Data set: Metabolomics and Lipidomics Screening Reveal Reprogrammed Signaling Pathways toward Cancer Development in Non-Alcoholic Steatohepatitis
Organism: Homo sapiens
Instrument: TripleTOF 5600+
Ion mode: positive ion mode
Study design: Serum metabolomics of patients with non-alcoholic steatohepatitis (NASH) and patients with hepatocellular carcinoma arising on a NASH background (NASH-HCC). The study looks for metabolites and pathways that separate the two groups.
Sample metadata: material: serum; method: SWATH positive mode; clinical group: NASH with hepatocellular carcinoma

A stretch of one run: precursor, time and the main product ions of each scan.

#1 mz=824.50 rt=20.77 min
{184.0736 <74>; 739.5193 <62>; 741.5241 <41>; 802.5877 <43>; 803.6124 <44>; 810.5670 <80>; 811.5238 <100>; 812.5277 <95>; 813.5449 <42>; 814.5587 <85>; 815.4573 <46>; 815.5684 <40>; 816.5797 <99>; 817.6141 <60>}

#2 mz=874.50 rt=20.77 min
{603.5261 <22>; 739.5147 <23>; 851.5925 <25>; 852.5964 <25>; 854.5703 <47>; 855.5392 <100>; 856.5610 <38>; 857.5600 <44>; 859.5598 <34>; 867.5224 <22>; 870.5323 <23>; 870.6031 <24>; 871.5521 <26>; 872.5349 <39>}

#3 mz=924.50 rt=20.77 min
{627.5336 <100>; 694.3689 <24>; 900.5900 <24>; 901.5423 <37>; 902.5822 <19>; 904.5862 <23>; 907.5489 <22>; 910.5917 <18>; 912.5650 <23>; 916.6127 <19>; 917.5651 <25>; 919.4619 <23>; 922.0074 <23>; 922.6775 <20>}

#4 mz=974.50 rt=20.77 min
{507.3181 <44>; 527.2961 <67>; 529.3395 <48>; 739.5115 <86>; 960.1744 <46>; 961.5815 <100>; 963.4630 <67>; 964.6786 <72>; 965.7178 <49>; 966.4750 <74>; 966.7106 <70>; 970.6280 <51>; 972.5544 <46>; 972.6249 <46>}

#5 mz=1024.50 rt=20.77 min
{713.5009 <39>; 739.5052 <100>; 740.5178 <33>; 741.5264 <55>; 1001.6332 <49>; 1002.5875 <49>; 1003.6402 <42>; 1006.5795 <43>; 1007.6876 <39>; 1008.0886 <39>; 1011.6115 <28>; 1014.4567 <32>; 1020.6147 <64>; 1021.2631 <34>}

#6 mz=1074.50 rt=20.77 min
{545.3170 <51>; 611.3152 <45>; 739.5194 <100>; 1054.5168 <40>; 1057.6560 <68>; 1059.5398 <43>; 1060.5566 <60>; 1061.4208 <45>; 1063.6509 <86>; 1066.7261 <94>; 1067.6600 <49>; 1069.6268 <68>; 1071.0045 <43>; 1072.6129 <51>}

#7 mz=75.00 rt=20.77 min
{53.0013 <19>; 53.0403 <6>; 55.0529 <5>; 58.0652 <5>; 59.0488 <100>; 60.0477 <6>; 61.0283 <8>; 65.0373 <5>; 69.0442 <23>; 70.0639 <4>; 72.0449 <4>}

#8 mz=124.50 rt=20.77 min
{58.0642 <40>; 59.0486 <56>; 59.0710 <20>; 65.0373 <44>; 72.0806 <19>; 73.0636 <22>; 77.0375 <13>; 91.0514 <14>; 107.0719 <13>; 108.0787 <15>; 114.0905 <15>; 118.0849 <100>; 121.0295 <23>; 122.0929 <14>}

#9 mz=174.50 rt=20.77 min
{73.0636 <15>; 79.0527 <12>; 102.0897 <16>; 117.0608 <12>; 121.0268 <11>; 135.0443 <12>; 135.1067 <11>; 149.0224 <40>; 155.0744 <13>; 158.1548 <100>; 159.1560 <11>; 163.0383 <15>; 163.1238 <12>; 172.1079 <11>}

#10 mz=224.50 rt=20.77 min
{129.0671 <15>; 131.0870 <15>; 133.1022 <15>; 141.0014 <15>; 145.1029 <19>; 149.0240 <98>; 159.0667 <29>; 205.1593 <100>; 206.1639 <20>; 207.1705 <20>; 209.1422 <17>; 214.0979 <15>; 217.1114 <16>; 220.1860 <42>}

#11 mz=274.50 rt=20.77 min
{149.0243 <100>; 150.0276 <10>; 205.0887 <5>; 256.3006 <5>}

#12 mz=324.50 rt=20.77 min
{57.0700 <25>; 69.0688 <37>; 89.0589 <30>; 111.1163 <100>; 112.8952 <25>; 133.0891 <25>; 147.0797 <39>; 151.0969 <49>; 199.1700 <91>; 301.1377 <23>; 304.3001 <61>; 307.2534 <25>; 317.1158 <53>; 319.2821 <92>}

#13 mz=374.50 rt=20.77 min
{106.0867 <25>; 133.0865 <21>; 149.0224 <63>; 201.1501 <32>; 327.2516 <23>; 333.2820 <21>; 357.2789 <60>; 358.2822 <21>; 360.3625 <37>; 363.3094 <89>; 364.3098 <20>; 367.2534 <21>; 370.3297 <100>; 371.3367 <30>}

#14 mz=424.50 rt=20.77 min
{129.0179 <54>; 157.0126 <42>; 185.0815 <78>; 259.1558 <44>; 329.1571 <46>; 357.2813 <48>; 375.2885 <57>; 389.3436 <93>; 401.2674 <47>; 403.3505 <42>; 405.3449 <42>; 407.3359 <100>; 408.2899 <43>; 415.2817 <50>}

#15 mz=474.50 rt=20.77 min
{279.2313 <35>; 403.3584 <100>; 404.3606 <40>; 413.3401 <39>; 415.3592 <42>; 431.3517 <85>; 433.3566 <47>; 447.3477 <40>; 449.3648 <48>; 451.3632 <30>; 455.3440 <29>; 463.3420 <39>; 465.3603 <61>; 467.3703 <47>}

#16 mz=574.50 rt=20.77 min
{279.2330 <25>; 535.3971 <25>; 550.6267 <100>; 551.3587 <38>; 551.6290 <58>; 557.3673 <74>; 558.3677 <38>; 559.4734 <67>; 561.3812 <35>; 561.4878 <38>; 563.3281 <27>; 565.3815 <29>; 570.4366 <29>; 571.3376 <49>}

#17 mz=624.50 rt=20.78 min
{355.0706 <39>; 605.4219 <23>; 607.4408 <24>; 609.4406 <28>; 610.1811 <79>; 611.1830 <35>; 611.3181 <100>; 612.1848 <33>; 612.3193 <41>; 615.4333 <34>; 616.4340 <28>; 617.4493 <36>; 618.4464 <28>; 619.4799 <43>}

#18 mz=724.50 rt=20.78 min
{184.0734 <89>; 185.0773 <13>; 680.4429 <9>; 681.4440 <5>; 682.4528 <5>; 701.5596 <100>; 702.5624 <62>; 703.5737 <60>; 704.5805 <26>; 705.5789 <10>; 713.4977 <9>; 714.5216 <10>; 715.5191 <5>}

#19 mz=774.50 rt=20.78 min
{184.0758 <100>; 739.5203 <54>; 753.4219 <44>; 754.5374 <42>; 758.2175 <95>; 758.5711 <62>; 759.2245 <55>; 760.2265 <52>; 760.5495 <91>; 761.4915 <78>; 767.4906 <85>; 770.5128 <83>; 771.5274 <62>; 772.5476 <59>}

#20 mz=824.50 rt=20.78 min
{184.0735 <70>; 739.5150 <48>; 802.5750 <41>; 803.6143 <41>; 808.5523 <44>; 809.5563 <40>; 810.5668 <64>; 811.5121 <100>; 812.5272 <70>; 813.4384 <39>; 813.5391 <39>; 814.5392 <80>; 816.5807 <64>; 817.5695 <49>}

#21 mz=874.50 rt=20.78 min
{599.5073 <44>; 600.4998 <30>; 603.5385 <54>; 604.5474 <30>; 739.5165 <37>; 850.5792 <35>; 852.6042 <30>; 854.5652 <34>; 855.5472 <100>; 856.5524 <66>; 857.5499 <47>; 859.5433 <54>; 869.5576 <33>; 872.5425 <73>}

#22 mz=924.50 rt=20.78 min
{627.5355 <100>; 628.5435 <37>; 694.3915 <35>; 739.5178 <33>; 901.5059 <46>; 901.5841 <33>; 903.5443 <45>; 905.5493 <48>; 909.5640 <37>; 910.5389 <32>; 920.5908 <27>; 921.5300 <33>; 922.0092 <32>; 922.6688 <39>}

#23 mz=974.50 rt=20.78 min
{505.3216 <70>; 511.3398 <42>; 529.3204 <47>; 739.5244 <100>; 740.5262 <56>; 952.1476 <57>; 954.5906 <49>; 958.1420 <66>; 963.4777 <79>; 963.5435 <50>; 965.5093 <45>; 965.7053 <42>; 966.7000 <46>; 971.4729 <41>}

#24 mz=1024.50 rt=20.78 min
{549.3436 <22>; 739.5199 <100>; 740.5309 <40>; 741.5294 <47>; 1001.2125 <22>; 1006.1078 <23>; 1009.7098 <42>; 1010.6723 <25>; 1012.5677 <29>; 1014.6270 <23>; 1015.6887 <27>; 1018.7066 <25>; 1019.1664 <30>; 1021.6475 <28>}

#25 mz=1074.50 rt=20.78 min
{595.3521 <42>; 739.5081 <100>; 740.5227 <73>; 741.5355 <42>; 1052.5869 <34>; 1055.6931 <46>; 1058.6267 <39>; 1060.6255 <44>; 1063.5658 <39>; 1066.5815 <32>; 1066.7423 <32>; 1067.6222 <57>; 1068.6948 <63>; 1072.5681 <36>}

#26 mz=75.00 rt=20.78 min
{53.0028 <14>; 53.0384 <8>; 56.0515 <6>; 59.0498 <100>; 60.0514 <9>; 61.0312 <11>; 69.0449 <14>; 70.0644 <6>; 72.0807 <5>}

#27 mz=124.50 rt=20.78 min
{55.0551 <16>; 58.0660 <38>; 59.0500 <87>; 59.0732 <19>; 65.0394 <51>; 72.0803 <18>; 73.0650 <39>; 77.0395 <18>; 91.0551 <19>; 109.0790 <16>; 117.0683 <19>; 118.0867 <100>; 121.0299 <33>; 122.0954 <16>}

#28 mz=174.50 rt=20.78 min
{73.0642 <13>; 91.0530 <9>; 102.0902 <18>; 107.0491 <10>; 132.0796 <9>; 135.0452 <21>; 135.0990 <20>; 149.0221 <42>; 149.1158 <10>; 158.1538 <100>; 159.1586 <14>; 163.0397 <10>; 164.1210 <10>; 170.0952 <11>}

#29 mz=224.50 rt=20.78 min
{81.0697 <18>; 95.0857 <16>; 129.0705 <19>; 133.1040 <19>; 145.1030 <17>; 149.0243 <100>; 159.0671 <26>; 163.1486 <21>; 175.1512 <21>; 205.1613 <100>; 206.1635 <16>; 217.1079 <19>; 219.1769 <17>; 220.1842 <39>}

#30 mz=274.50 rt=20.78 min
{149.0237 <100>; 150.0271 <14>; 205.0857 <6>; 256.2964 <6>}

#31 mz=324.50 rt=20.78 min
{57.0691 <25>; 111.1155 <69>; 133.0875 <28>; 147.0813 <33>; 151.0953 <51>; 199.1703 <78>; 304.3036 <46>; 307.2497 <29>; 313.2295 <31>; 315.2336 <30>; 317.1137 <30>; 318.1256 <25>; 319.2827 <100>; 320.2870 <29>}

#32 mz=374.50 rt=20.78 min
{106.0860 <28>; 149.0224 <44>; 201.1510 <25>; 309.2799 <16>; 315.2628 <16>; 327.2540 <17>; 333.2830 <25>; 355.0730 <18>; 357.2698 <57>; 360.3602 <29>; 363.3082 <57>; 364.3119 <17>; 370.3322 <100>; 371.3351 <24>}

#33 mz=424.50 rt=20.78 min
{129.0184 <67>; 185.0812 <86>; 259.1550 <43>; 357.2786 <67>; 375.2896 <63>; 389.3423 <100>; 401.2747 <64>; 403.3510 <53>; 407.3375 <88>; 408.2846 <49>; 413.3124 <50>; 415.2726 <59>; 415.3538 <55>; 419.3134 <60>}

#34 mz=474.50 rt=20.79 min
{279.2332 <39>; 341.0216 <33>; 389.3427 <34>; 403.3610 <100>; 413.3395 <48>; 415.3559 <47>; 429.3384 <37>; 431.3539 <86>; 433.3678 <42>; 447.3490 <43>; 449.3661 <65>; 463.3462 <44>; 465.3622 <70>; 467.3763 <64>}

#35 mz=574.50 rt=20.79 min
{279.2320 <29>; 517.3876 <26>; 521.4238 <25>; 535.3990 <25>; 550.6285 <100>; 551.3547 <39>; 551.6268 <50>; 557.3650 <81>; 558.3726 <28>; 559.3783 <30>; 559.4705 <55>; 561.4001 <25>; 561.4761 <38>; 571.3390 <55>}

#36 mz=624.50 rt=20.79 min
{355.0732 <53>; 607.4276 <28>; 609.3098 <33>; 609.4497 <36>; 610.1869 <75>; 611.1891 <39>; 611.3203 <100>; 612.1835 <31>; 612.3333 <44>; 613.3194 <28>; 614.4774 <33>; 615.4404 <43>; 617.4572 <32>; 619.4800 <46>}

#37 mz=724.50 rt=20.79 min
{184.0725 <87>; 185.0742 <15>; 680.4345 <9>; 681.4465 <4>; 701.5585 <100>; 702.5625 <59>; 703.5722 <53>; 704.5776 <27>; 705.5787 <8>; 713.4936 <7>; 714.5296 <9>; 715.5380 <5>}

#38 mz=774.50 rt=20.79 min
{184.0719 <100>; 755.5157 <38>; 758.2161 <86>; 758.5466 <79>; 759.2222 <46>; 759.5647 <37>; 760.2305 <52>; 761.2210 <44>; 762.5412 <51>; 766.5122 <37>; 768.5112 <36>; 770.5231 <41>; 771.4974 <43>; 772.4824 <35>}

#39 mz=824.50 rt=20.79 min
{184.0734 <42>; 739.5187 <29>; 740.5311 <20>; 803.6058 <25>; 804.5908 <41>; 808.5479 <27>; 810.5688 <19>; 811.5273 <100>; 812.5326 <68>; 813.5368 <33>; 814.5579 <72>; 815.5873 <28>; 816.5715 <58>; 817.5865 <27>}

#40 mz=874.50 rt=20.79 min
{599.4962 <22>; 603.5306 <31>; 627.5309 <20>; 739.5126 <32>; 741.5326 <21>; 852.5659 <31>; 854.5692 <38>; 855.5416 <100>; 856.5711 <50>; 857.5418 <24>; 860.5050 <22>; 863.5470 <21>; 870.5588 <19>; 872.5389 <33>}

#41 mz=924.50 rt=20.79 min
{627.5399 <100>; 628.5392 <32>; 692.3839 <19>; 739.5186 <21>; 741.5079 <22>; 900.5820 <29>; 901.5760 <19>; 904.5962 <29>; 906.2512 <24>; 908.2687 <28>; 909.5284 <21>; 911.5067 <34>; 922.4495 <25>; 922.6684 <23>}

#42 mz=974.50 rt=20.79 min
{501.2845 <57>; 503.3094 <40>; 505.3340 <61>; 710.3368 <45>; 739.5098 <100>; 888.2664 <39>; 953.0704 <41>; 957.5972 <81>; 959.4631 <57>; 964.4145 <41>; 964.7239 <98>; 965.6838 <54>; 966.5101 <43>; 966.6985 <54>}

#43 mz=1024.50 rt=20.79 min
{539.2408 <33>; 595.3251 <32>; 713.4872 <36>; 739.5132 <100>; 740.5003 <31>; 741.5348 <31>; 1005.6440 <64>; 1006.0225 <38>; 1010.7416 <48>; 1012.6577 <31>; 1016.6191 <42>; 1017.5518 <38>; 1018.5519 <45>; 1021.6376 <40>}

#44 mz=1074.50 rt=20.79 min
{546.3159 <26>; 609.4766 <24>; 739.5128 <100>; 740.5142 <64>; 741.5002 <32>; 1051.5541 <28>; 1054.7263 <42>; 1057.6494 <64>; 1059.6173 <32>; 1060.6520 <48>; 1061.6302 <38>; 1065.6416 <28>; 1066.7184 <24>; 1067.6368 <43>}

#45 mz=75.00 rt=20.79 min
{53.0033 <14>; 53.0386 <7>; 55.0532 <4>; 58.0322 <6>; 59.0499 <100>; 60.0480 <9>; 60.0817 <6>; 61.0291 <18>; 69.0455 <20>; 70.0671 <6>; 72.0416 <5>; 72.0816 <5>}

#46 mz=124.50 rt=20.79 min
{58.0655 <42>; 59.0502 <83>; 65.0390 <48>; 72.0847 <21>; 73.0653 <40>; 77.0395 <19>; 103.0574 <20>; 107.0668 <17>; 108.0809 <23>; 117.0740 <23>; 118.0876 <100>; 121.0321 <33>; 121.0914 <17>; 122.0967 <37>}

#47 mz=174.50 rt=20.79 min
{73.0653 <14>; 95.0858 <12>; 102.0924 <16>; 117.0643 <12>; 131.0708 <12>; 135.0427 <16>; 135.1043 <18>; 149.0243 <57>; 150.0266 <13>; 158.0950 <13>; 158.1547 <100>; 159.1564 <11>; 163.0400 <18>; 170.0964 <12>}

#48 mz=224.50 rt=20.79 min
{107.0839 <15>; 119.0861 <15>; 121.0274 <16>; 129.0689 <16>; 145.0992 <21>; 149.0228 <94>; 159.0665 <20>; 177.1269 <20>; 205.1598 <100>; 206.1618 <21>; 214.0910 <17>; 217.1083 <18>; 219.1754 <19>; 220.1823 <51>}

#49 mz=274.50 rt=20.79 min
{149.0219 <100>; 150.0265 <15>; 205.0851 <5>; 256.3011 <4>}

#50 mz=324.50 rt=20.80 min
{69.0679 <29>; 111.1155 <66>; 112.8925 <27>; 133.0871 <27>; 147.0784 <37>; 151.0948 <52>; 199.1679 <100>; 287.2194 <26>; 289.2659 <33>; 304.2966 <45>; 317.1149 <52>; 318.1104 <23>; 319.2835 <76>; 320.2856 <31>}

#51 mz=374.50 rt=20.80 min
{106.0880 <33>; 129.0551 <17>; 133.0885 <16>; 149.0249 <69>; 195.1236 <17>; 201.1497 <38>; 309.2813 <19>; 327.2563 <25>; 333.2891 <19>; 357.2775 <58>; 360.3656 <34>; 363.3118 <60>; 370.3352 <100>; 371.3267 <36>}

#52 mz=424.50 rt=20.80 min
{129.0188 <62>; 185.0825 <89>; 259.1555 <54>; 357.2804 <53>; 375.2931 <52>; 387.3219 <51>; 389.3350 <100>; 401.2902 <59>; 403.3480 <68>; 405.3336 <48>; 407.3373 <79>; 408.2916 <49>; 413.3276 <64>; 415.2842 <89>}

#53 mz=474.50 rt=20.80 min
{279.2341 <51>; 341.0201 <37>; 403.3600 <100>; 413.3391 <47>; 415.3576 <49>; 431.3553 <80>; 432.3566 <40>; 433.3613 <47>; 447.3492 <41>; 449.3648 <63>; 455.3531 <40>; 463.3387 <38>; 465.3601 <54>; 467.3760 <57>}

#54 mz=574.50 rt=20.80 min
{279.2331 <28>; 535.3969 <24>; 550.6288 <100>; 551.3584 <32>; 551.6337 <56>; 555.3597 <26>; 557.3686 <65>; 558.3629 <23>; 559.3930 <42>; 559.4753 <50>; 561.4864 <25>; 563.3406 <26>; 570.4484 <26>; 571.3403 <56>}

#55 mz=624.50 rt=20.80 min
{355.0706 <48>; 607.4428 <23>; 610.1791 <65>; 611.1819 <25>; 611.3196 <100>; 612.1805 <30>; 612.3099 <45>; 613.3195 <32>; 614.4828 <26>; 615.4381 <36>; 617.4345 <34>; 619.4053 <24>; 619.4777 <45>; 621.4083 <31>}

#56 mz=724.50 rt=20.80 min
{184.0735 <88>; 185.0771 <12>; 680.4413 <12>; 681.4452 <6>; 682.4502 <8>; 701.5617 <100>; 702.5640 <62>; 703.5732 <56>; 704.5833 <26>; 705.5844 <8>; 713.5045 <7>; 714.5325 <9>; 715.5159 <5>}

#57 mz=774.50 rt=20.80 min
{184.0744 <95>; 752.5176 <55>; 753.4991 <49>; 754.5086 <43>; 756.4934 <47>; 758.2170 <100>; 758.5694 <61>; 759.2344 <44>; 760.2170 <59>; 760.5768 <49>; 767.4903 <81>; 768.5029 <63>; 769.5154 <43>; 770.5079 <52>}

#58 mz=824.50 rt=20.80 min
{184.0729 <61>; 739.5269 <36>; 802.5625 <29>; 803.6072 <33>; 804.5389 <28>; 808.5749 <28>; 811.5117 <71>; 812.5304 <100>; 813.4583 <40>; 814.5538 <72>; 815.5549 <43>; 816.5658 <61>; 817.5812 <27>; 818.5934 <51>}

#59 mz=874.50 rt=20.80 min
{599.4996 <33>; 603.5410 <29>; 627.5387 <29>; 739.5257 <36>; 851.5936 <30>; 852.5524 <26>; 854.6109 <24>; 855.5479 <100>; 856.5501 <53>; 859.5552 <33>; 864.5487 <32>; 869.5430 <34>; 871.5754 <22>; 872.5373 <47>}

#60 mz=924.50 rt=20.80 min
{627.5358 <100>; 628.5421 <46>; 629.5441 <37>; 887.5519 <35>; 900.5471 <45>; 901.5374 <53>; 902.5799 <31>; 904.5952 <22>; 906.2766 <32>; 906.5164 <23>; 907.2552 <30>; 907.6298 <31>; 914.5895 <22>; 922.6749 <40>}
